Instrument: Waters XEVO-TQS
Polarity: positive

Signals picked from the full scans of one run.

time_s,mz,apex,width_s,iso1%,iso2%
983,822.478,4.7e6,13,-,-
983,822.542,4.7e6,13,-,-
983,179.226,4.6e6,32,-,-
983,822.350,4.6e6,16,-,-
983,810.573,4.5e6,16,-,-
983,822.414,4.4e6,13,-,-
983,810.381,4.3e6,28,-,-
983,822.286,4.3e6,16,-,-
983,178.586,4.2e6,47,-,-
983,823.950,3.8e6,19,-,-
983,550.328,3.8e6,44,-,-
983,796.044,3.7e6,13,-,-
983,810.317,3.7e6,28,-,-
983,200.860,3.7e6,35,-,-
983,161.945,3.6e6,16,-,-
983,550.072,3.3e6,25,-,-
983,823.438,3.3e6,16,-,-
983,810.061,3.2e6,19,-,-
983,550.968,3.0e6,32,-,-
983,161.689,2.5e6,19,-,-
986,138.775,9.2e6,73,-,-
986,157.849,8.2e6,73,-,-
986,198.684,7.4e6,41,-,-
986,199.196,7.3e6,79,-,-
986,198.620,6.7e6,47,-,-
986,180.442,6.4e6,41,-,-
986,138.583,6.3e6,85,-,-
986,824.270,5.4e6,28,-,-
986,824.206,5.3e6,22,-,-
986,810.509,5.2e6,16,-,-
986,824.718,4.7e6,13,-,-
986,810.253,4.5e6,16,-,-
986,164.953,4.5e6,117,-,-
986,824.014,4.5e6,19,-,-
986,824.654,4.4e6,22,-,-
986,551.032,4.1e6,16,-,-
986,164.057,3.9e6,25,-,-
986,810.125,3.9e6,28,-,-
986,157.465,3.8e6,19,-,-
986,358.569,3.7e6,41,-,-
